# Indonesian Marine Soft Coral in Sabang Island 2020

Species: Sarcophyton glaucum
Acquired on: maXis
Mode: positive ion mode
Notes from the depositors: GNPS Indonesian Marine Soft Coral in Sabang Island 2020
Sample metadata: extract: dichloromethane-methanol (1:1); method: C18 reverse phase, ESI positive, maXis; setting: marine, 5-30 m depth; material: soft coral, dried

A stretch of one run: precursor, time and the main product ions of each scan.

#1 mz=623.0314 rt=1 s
**above 33% of base peak** 540.005 / 623.032
**8-33%** 331.945 / 393.964 / 413.971 / 415.966 / 455.983 / 475.990 / 477.986 / 541.007 / 558.014
**below 8%** 269.924 / 289.931 / 351.953 / 353.948 / 373.957 / 457.979 / 478.985

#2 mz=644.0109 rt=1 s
**above 33% of base peak** 327.220 / 339.184 / 341.201
**8-33%** 325.204 / 328.224 / 340.188 / 342.203 / 644.009
**below 8%** 326.206 / 329.227 / 338.167 / 343.214 / 602.027 / 622.017

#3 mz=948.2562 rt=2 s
**above 33% of base peak** 327.221 / 644.011
**8-33%** 325.205 / 328.223
**below 8%** 326.207 / 329.226 / 345.229 / 645.016

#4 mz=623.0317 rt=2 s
**above 33% of base peak** 540.003 / 623.032
**8-33%** 331.944 / 393.964 / 413.971 / 415.966 / 455.983 / 475.990 / 477.986 / 541.006 / 558.015
**below 8%** 269.925 / 289.931 / 351.952 / 395.960 / 457.980

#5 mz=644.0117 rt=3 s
**above 33% of base peak** 327.220 / 339.185 / 341.199
**8-33%** 325.205 / 328.224 / 340.189 / 342.204 / 644.010
**below 8%** 326.211 / 329.226 / 337.167 / 343.181 / 343.216 / 345.229 / 357.197 / 602.022

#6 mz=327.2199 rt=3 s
**above 33% of base peak** 327.220
**8-33%** 119.063 / 133.077 / 137.041 / 145.080 / 325.203
**below 8%** 84.936 / 161.113 / 169.077 / 171.095 / 198.893 / 202.835 / 213.150 / 226.886 / 228.084 / 309.206

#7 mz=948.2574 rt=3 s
**above 33% of base peak** 327.220
**8-33%** 325.204 / 328.223 / 644.010
**below 8%** 326.206 / 329.223 / 345.230 / 645.019

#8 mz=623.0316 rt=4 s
**above 33% of base peak** 540.004 / 623.031
**8-33%** 331.945 / 393.964 / 413.972 / 415.966 / 455.983 / 475.990 / 477.985 / 541.006 / 558.015
**below 8%** 269.925 / 289.932 / 290.916 / 291.927 / 351.953 / 395.960 / 457.979

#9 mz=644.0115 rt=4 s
**above 33% of base peak** 327.221 / 339.186 / 341.200
**8-33%** 325.205 / 328.224 / 340.188 / 342.204 / 602.019 / 644.012
**below 8%** 326.206 / 329.229 / 337.163 / 343.213 / 518.007 / 603.023 / 622.026

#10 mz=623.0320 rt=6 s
**above 33% of base peak** 540.004 / 623.032
**8-33%** 331.946 / 393.964 / 413.972 / 415.967 / 455.984 / 475.990 / 477.986 / 541.006 / 558.014
**below 8%** 289.933 / 290.917 / 351.951 / 457.977

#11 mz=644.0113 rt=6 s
**above 33% of base peak** 327.221 / 339.184 / 341.200
**8-33%** 325.206 / 328.221 / 340.189 / 342.204 / 602.022 / 644.011
**below 8%** 326.207 / 337.169 / 343.212 / 345.227 / 622.029

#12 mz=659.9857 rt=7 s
**above 33% of base peak** 341.200 / 355.179
**8-33%** 327.219 / 339.185 / 340.186 / 342.201 / 343.214 / 353.161 / 353.200 / 355.215 / 356.184 / 356.216 / 357.193
**below 8%** 328.222 / 358.200 / 359.212 / 602.025 / 622.030

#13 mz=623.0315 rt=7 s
**above 33% of base peak** 477.986 / 540.004 / 623.032
**8-33%** 331.944 / 393.964 / 413.971 / 415.966 / 455.983 / 475.990 / 541.006 / 558.016
**below 8%** 289.932 / 333.940 / 351.951 / 353.947 / 373.958 / 395.961 / 457.980

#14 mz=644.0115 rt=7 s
**above 33% of base peak** 327.221 / 339.183 / 341.199
**8-33%** 325.205 / 328.223 / 340.187 / 342.202 / 644.010
**below 8%** 326.210 / 329.226 / 337.168 / 338.174 / 343.209 / 345.226 / 357.199 / 602.025

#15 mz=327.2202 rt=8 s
**above 33% of base peak** 327.220
**8-33%** 105.043 / 121.080 / 159.094 / 244.910 / 262.920 / 325.205
**below 8%** 93.043 / 94.052 / 95.022 / 95.058 / 141.050 / 157.081 / 161.114 / 199.131 / 213.147

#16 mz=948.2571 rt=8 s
**above 33% of base peak** 327.220
**8-33%** 325.205 / 328.225 / 644.010
**below 8%** 645.017

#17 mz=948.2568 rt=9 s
**above 33% of base peak** 327.220
**8-33%** 325.203 / 328.224 / 644.011
**below 8%** 326.210 / 329.232 / 345.230 / 645.016

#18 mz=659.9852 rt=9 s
**above 33% of base peak** 327.221 / 341.200 / 355.180 / 357.193
**8-33%** 328.221 / 339.184 / 342.204 / 343.218 / 353.201 / 354.204 / 355.215 / 356.183 / 357.231 / 358.195 / 359.211
**below 8%** 340.188 / 344.214 / 353.164

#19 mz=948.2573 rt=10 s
**above 33% of base peak** 327.220
**8-33%** 325.204 / 328.224 / 644.009
**below 8%** 329.229 / 345.231 / 645.010

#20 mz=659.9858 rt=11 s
**above 33% of base peak** 327.220 / 339.185 / 341.200 / 355.180
**8-33%** 340.191 / 342.205 / 343.216 / 345.237 / 353.163 / 353.201 / 356.183 / 357.194
**below 8%** 325.205 / 328.222 / 354.205 / 358.198 / 359.211 / 602.023

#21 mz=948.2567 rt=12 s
**above 33% of base peak** 327.220 / 644.010
**8-33%** 325.204 / 328.223
**below 8%** 326.210 / 329.228 / 345.230 / 645.009

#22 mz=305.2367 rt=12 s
**above 33% of base peak** 182.944 / 184.942 / 190.971 / 200.955 / 218.968 / 219.970 / 220.967
**8-33%** 154.946 / 162.973 / 172.958 / 183.945 / 191.972 / 192.969 / 196.972 / 201.957 / 202.954 / 221.965 / 232.997

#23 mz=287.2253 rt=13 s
**above 33% of base peak** 183.946 / 184.942 / 191.974 / 192.969 / 200.956 / 201.959 / 202.955 / 218.968 / 219.969 / 220.967
**8-33%** 154.947 / 156.945 / 162.974 / 164.972 / 174.957 / 182.944 / 190.973 / 258.949

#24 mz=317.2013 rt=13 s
**above 33% of base peak** 182.945 / 190.971 / 200.956 / 218.968 / 219.970
**8-33%** 144.962 / 154.946 / 162.973 / 172.960 / 183.945 / 184.942 / 191.970 / 192.969 / 201.958 / 202.955 / 220.966 / 221.967 / 234.946

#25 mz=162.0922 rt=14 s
**above 33% of base peak** 162.092
**8-33%** 102.065
**below 8%** 60.997 / 75.014 / 85.000 / 86.068 / 96.053 / 98.069 / 99.955 / 100.995 / 101.949 / 103.012 / 103.068 / 114.067 / 116.083 / 128.083 / 130.063 / 137.976

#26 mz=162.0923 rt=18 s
**above 33% of base peak** 162.092
**8-33%** 102.065 / 143.051 / 144.059
**below 8%** 60.996 / 91.024 / 103.012 / 105.044 / 114.064 / 115.030 / 116.032 / 117.039 / 127.032 / 130.046 / 130.061 / 145.042 / 155.041 / 160.077

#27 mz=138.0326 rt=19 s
**above 33% of base peak** 92.022 / 94.038 / 138.033
**8-33%** 79.012 / 93.029 / 110.035
**below 8%** 65.007 / 66.001 / 67.021 / 78.005 / 80.019 / 95.042 / 96.016 / 107.048 / 119.010 / 120.055 / 125.025 / 136.014

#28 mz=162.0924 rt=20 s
**above 33% of base peak** 162.092
**8-33%** 102.065 / 144.059
**below 8%** 58.035 / 70.982 / 71.043 / 86.031 / 91.024 / 103.012 / 115.026 / 116.030 / 116.083 / 117.043 / 119.011 / 142.045 / 143.053 / 145.064 / 155.039

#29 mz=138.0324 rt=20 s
**above 33% of base peak** 92.023 / 94.038 / 138.033
**8-33%** 78.005 / 79.011 / 93.029 / 96.017 / 110.035
**below 8%** 58.923 / 65.010 / 91.026 / 95.042 / 106.919 / 107.048 / 120.020 / 125.026 / 136.019

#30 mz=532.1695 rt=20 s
**above 33% of base peak** 162.035 / 164.051 / 176.051 / 325.109 / 381.101
**8-33%** 165.053 / 172.021 / 175.020 / 177.058 / 190.031 / 352.074 / 353.104 / 382.104
**below 8%** 146.038 / 148.030 / 326.112 / 339.088 / 532.169

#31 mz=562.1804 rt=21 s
**above 33% of base peak** 164.051 / 325.109 / 381.101
**8-33%** 162.035 / 176.052 / 177.059 / 190.032 / 326.113 / 352.074 / 353.104 / 380.117 / 382.104
**below 8%** 165.053 / 175.021 / 194.064 / 339.090 / 354.105 / 562.182

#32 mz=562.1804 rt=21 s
**above 33% of base peak** 164.051 / 325.108 / 381.101
**8-33%** 162.035 / 176.051 / 177.058 / 352.073 / 353.104 / 382.104 / 562.180
**below 8%** 165.054 / 175.021 / 190.033 / 217.044 / 326.112 / 339.087 / 354.109 / 380.119

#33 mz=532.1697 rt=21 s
**above 33% of base peak** 162.035 / 164.051 / 176.052 / 381.102
**8-33%** 165.055 / 177.059 / 325.108 / 326.114 / 352.074 / 353.104
**below 8%** 146.037 / 163.038 / 172.020 / 175.019 / 190.032 / 339.087 / 382.108 / 532.169

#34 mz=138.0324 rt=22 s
**above 33% of base peak** 92.021 / 94.038 / 138.032
**8-33%** 78.004 / 79.012 / 93.029 / 96.018 / 110.034
**below 8%** 65.006 / 91.027 / 95.042 / 107.031 / 110.011 / 121.065 / 125.023 / 136.017

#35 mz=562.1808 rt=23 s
**above 33% of base peak** 164.051 / 176.052 / 325.109 / 381.101
**8-33%** 162.035 / 165.054 / 172.019 / 177.060 / 190.032 / 326.114 / 352.074 / 353.104 / 380.115 / 382.104
**below 8%** 175.021 / 178.066 / 194.062 / 562.180

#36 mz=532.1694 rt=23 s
**above 33% of base peak** 164.051 / 325.109 / 381.100
**8-33%** 162.035 / 165.054 / 176.052 / 177.059 / 190.031 / 353.106 / 382.105 / 532.168
**below 8%** 146.038 / 148.030 / 172.019 / 175.020 / 326.112 / 341.103 / 352.072

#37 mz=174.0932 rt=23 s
**above 33% of base peak** 144.058 / 174.092
**8-33%** 83.044 / 90.876 / 98.069 / 98.977 / 114.068 / 115.029 / 121.995 / 127.037 / 128.084 / 130.041 / 142.064 / 143.051 / 145.062 / 158.062
**below 8%** 87.039 / 149.918

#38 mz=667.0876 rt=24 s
**above 33% of base peak** 622.029
**8-33%** 314.090 / 623.033
**below 8%** 162.036 / 540.012 / 624.034

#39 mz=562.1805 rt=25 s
**above 33% of base peak** 162.035 / 164.050 / 176.052 / 325.109 / 353.106 / 381.100 / 382.104
**8-33%** 177.060 / 190.033 / 326.112
**below 8%** 153.031 / 165.055 / 175.020 / 178.062 / 339.091 / 352.068 / 532.169 / 562.178

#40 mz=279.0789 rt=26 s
**above 33% of base peak** 108.019 / 124.063 / 155.990 / 186.015 / 204.027
**8-33%** 92.022 / 122.047 / 213.098 / 279.079
**below 8%** 93.027 / 95.033 / 109.022 / 110.035 / 125.048 / 125.066 / 205.030 / 206.024 / 214.100

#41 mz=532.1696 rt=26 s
**above 33% of base peak** 164.050
**8-33%** 162.035 / 165.054 / 176.052 / 177.059 / 325.108 / 353.105 / 381.101
**below 8%** 146.038 / 148.029 / 163.039 / 175.020 / 190.032 / 326.110 / 341.104 / 352.072 / 382.105 / 532.169

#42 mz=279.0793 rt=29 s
**above 33% of base peak** 92.022 / 108.019 / 124.063 / 155.990 / 186.015 / 204.026
**8-33%** 95.033 / 122.047 / 213.096 / 279.079
**below 8%** 80.020 / 84.931 / 107.035 / 109.023 / 110.037 / 125.066 / 205.029 / 206.023

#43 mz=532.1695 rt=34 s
**above 33% of base peak** 164.051
**8-33%** 146.039 / 162.035 / 165.055 / 176.052 / 177.058 / 325.108 / 353.104 / 381.099
**below 8%** 163.039 / 190.031 / 219.059 / 339.090 / 341.102 / 352.072 / 354.108 / 382.103 / 532.168

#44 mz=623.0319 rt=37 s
**above 33% of base peak** 540.004 / 623.032
**8-33%** 331.944 / 393.963 / 413.971 / 415.967 / 455.984 / 475.990 / 477.986 / 541.006 / 558.015
**below 8%** 287.938 / 289.931 / 351.951 / 353.949 / 373.958 / 457.979

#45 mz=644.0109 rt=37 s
**above 33% of base peak** 327.219 / 339.186 / 341.201 / 644.008
**8-33%** 325.205 / 326.208 / 328.226 / 342.201 / 602.026
**below 8%** 311.996 / 313.190 / 337.164 / 340.180 / 343.218 / 603.029

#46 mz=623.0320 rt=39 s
**above 33% of base peak** 540.004 / 623.032
**8-33%** 331.944 / 393.964 / 413.971 / 415.967 / 455.983 / 475.990 / 477.986 / 541.007 / 558.015
**below 8%** 287.937 / 289.932 / 290.915 / 351.951 / 353.947 / 395.961 / 457.977

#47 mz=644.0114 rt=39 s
**above 33% of base peak** 327.218 / 339.184 / 341.199 / 644.009
**8-33%** 325.206 / 328.224 / 340.186 / 342.204 / 343.219 / 571.524 / 602.029
**below 8%** 329.227 / 337.171 / 345.222 / 375.174 / 397.182 / 582.032

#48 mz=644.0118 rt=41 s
**above 33% of base peak** 327.221 / 339.187 / 341.198 / 644.012
**8-33%** 325.206 / 326.208 / 328.223 / 340.184 / 342.205
**below 8%** 177.044 / 309.097 / 337.167 / 338.171 / 380.118 / 393.971 / 602.020 / 642.342

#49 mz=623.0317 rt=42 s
**above 33% of base peak** 540.004 / 623.032
**8-33%** 331.945 / 393.964 / 413.971 / 415.966 / 455.983 / 475.991 / 477.986 / 541.007 / 558.015
**below 8%** 289.932 / 351.951 / 353.947 / 373.955 / 457.980

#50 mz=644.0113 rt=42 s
**above 33% of base peak** 327.220 / 339.183 / 341.199
**8-33%** 325.205 / 328.223 / 340.188 / 342.206 / 602.026 / 644.010
**below 8%** 190.035 / 326.207 / 337.170 / 338.178 / 343.196 / 343.215 / 440.751 / 514.945

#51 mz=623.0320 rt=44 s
**above 33% of base peak** 540.004 / 623.032
**8-33%** 331.944 / 393.965 / 413.972 / 415.967 / 455.984 / 475.990 / 477.986 / 541.007 / 558.015
**below 8%** 289.933 / 290.917 / 351.952 / 457.979 / 478.985

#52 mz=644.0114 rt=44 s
**above 33% of base peak** 327.220 / 339.184 / 341.199
**8-33%** 325.208 / 328.226 / 340.185 / 342.198 / 602.028 / 644.008
**below 8%** 326.209 / 337.145 / 337.172 / 338.175 / 339.137 / 343.177 / 343.214 / 582.008 / 603.029

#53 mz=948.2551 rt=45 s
**above 33% of base peak** 327.220
**8-33%** 328.223 / 644.012
**below 8%** 325.203 / 329.227 / 345.232 / 645.015

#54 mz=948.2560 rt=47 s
**above 33% of base peak** 327.219
**8-33%** 325.204 / 328.224 / 359.210 / 644.008
**below 8%** 329.229 / 345.235 / 360.215 / 645.017

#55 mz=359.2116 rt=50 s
**above 33% of base peak** 359.209
**8-33%** 107.059 / 121.077 / 133.079 / 159.098 / 171.096 / 197.115 / 357.197
**below 8%** 95.059 / 119.063 / 131.065 / 137.073 / 145.080 / 147.094 / 155.066 / 173.079 / 183.103 / 185.113

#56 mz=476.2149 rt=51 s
**above 33% of base peak** 120.056 / 136.053 / 283.132
**8-33%** 121.061 / 137.057
**below 8%** 92.031 / 119.028 / 140.046 / 157.061 / 166.066 / 206.066 / 284.134 / 311.126 / 329.140 / 332.919 / 343.181

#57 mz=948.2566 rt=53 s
**above 33% of base peak** 327.220
**8-33%** 328.224 / 644.012
**below 8%** 325.203 / 326.210 / 329.227 / 345.227 / 645.011

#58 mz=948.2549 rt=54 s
**above 33% of base peak** 327.220 / 644.010
**8-33%** 325.203 / 328.224
**below 8%** 329.235 / 645.010

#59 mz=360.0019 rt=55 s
**above 33% of base peak** 91.026 / 105.042 / 119.061 / 121.077 / 131.063 / 133.079 / 135.095 / 155.065 / 159.098 / 169.082 / 173.079 / 183.097 / 185.116 / 197.114 / 199.132 / 225.112 / 243.129 / 357.194

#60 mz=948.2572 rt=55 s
**above 33% of base peak** 327.220
**8-33%** 328.222 / 644.009
**below 8%** 325.206 / 326.209 / 329.226 / 345.234 / 645.014

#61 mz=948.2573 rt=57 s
**above 33% of base peak** 327.220
**8-33%** 328.224 / 644.014
**below 8%** 325.206 / 326.208 / 329.226 / 345.230 / 645.014

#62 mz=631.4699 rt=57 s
**above 33% of base peak** 327.219
**8-33%** 164.052 / 325.204 / 328.224
**below 8%** 176.049 / 221.076 / 282.043 / 326.207 / 329.228 / 345.233 / 622.023

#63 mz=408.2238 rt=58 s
**above 33% of base peak** 390.211
**8-33%** 354.233 / 391.216 / 392.211
**below 8%** 91.026 / 95.060 / 119.060 / 131.063 / 147.096 / 157.081 / 159.096 / 393.210 / 408.227

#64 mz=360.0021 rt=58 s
**above 33% of base peak** 93.042 / 95.059 / 105.043 / 107.059 / 119.060 / 131.064 / 135.095 / 151.091 / 157.082 / 159.096 / 163.088 / 183.099 / 191.124 / 211.133 / 239.165 / 299.191 / 357.195 / 358.237

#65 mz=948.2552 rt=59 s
**above 33% of base peak** 327.219
**8-33%** 325.203 / 328.223 / 644.011
**below 8%** 326.206 / 345.230 / 645.018

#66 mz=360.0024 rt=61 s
**above 33% of base peak** 93.043 / 105.043 / 107.060 / 119.060 / 121.077 / 125.076 / 131.062 / 133.079 / 145.079 / 147.096 / 157.081 / 159.096 / 161.113 / 173.114 / 185.114 / 197.115 / 211.131 / 357.198

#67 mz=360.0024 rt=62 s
**above 33% of base peak** 105.043 / 107.059 / 119.063 / 121.076 / 125.072 / 131.063 / 133.077 / 145.079 / 147.095 / 159.095 / 169.082 / 171.098 / 173.115 / 183.099 / 197.114 / 215.128 / 281.178 / 358.204

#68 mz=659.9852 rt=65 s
**above 33% of base peak** 327.217 / 339.187 / 341.200 / 355.180 / 357.195 / 359.211
**8-33%** 325.203 / 340.186 / 342.205 / 343.214 / 353.202 / 356.182 / 360.213
**below 8%** 328.219 / 343.180 / 354.171 / 361.230 / 602.018

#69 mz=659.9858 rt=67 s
**above 33% of base peak** 359.210
**8-33%** 327.220 / 341.199 / 355.179 / 357.191 / 360.215
**below 8%** 339.181 / 340.190 / 342.197 / 343.212 / 353.202 / 354.203 / 356.181 / 356.220 / 357.155 / 361.227 / 602.022

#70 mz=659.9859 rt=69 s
**above 33% of base peak** 341.200 / 355.180 / 359.212
**8-33%** 327.217 / 339.184 / 342.204 / 356.186 / 357.189 / 360.217
**below 8%** 323.190 / 328.226 / 340.192 / 343.220 / 353.162 / 353.198 / 354.203 / 356.221 / 358.191

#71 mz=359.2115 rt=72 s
**above 33% of base peak** 359.212
**8-33%** 357.197
**below 8%** 95.059 / 105.043 / 107.061 / 119.062 / 121.077 / 133.077 / 143.063 / 145.080 / 147.094 / 157.078 / 159.095 / 161.076 / 169.083 / 173.112 / 183.099 / 197.114

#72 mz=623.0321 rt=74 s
**above 33% of base peak** 540.004 / 623.032
**8-33%** 331.945 / 393.965 / 413.971 / 415.967 / 455.983 / 475.990 / 477.986 / 541.007 / 558.015
**below 8%** 269.924 / 289.932 / 333.941 / 351.953 / 373.957 / 395.960 / 457.978

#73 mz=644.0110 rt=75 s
**above 33% of base peak** 327.220 / 339.183 / 341.200
**8-33%** 325.208 / 328.222 / 340.188 / 342.204 / 644.011
**below 8%** 326.203 / 337.163 / 343.186 / 343.211 / 357.202 / 518.003 / 602.033

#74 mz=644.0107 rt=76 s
**above 33% of base peak** 327.220 / 339.184 / 341.200
**8-33%** 325.204 / 328.222 / 340.188 / 342.204 / 602.022 / 644.011
**below 8%** 326.213 / 329.232 / 337.167 / 339.149 / 343.214 / 345.233 / 357.197 / 540.001 / 603.026
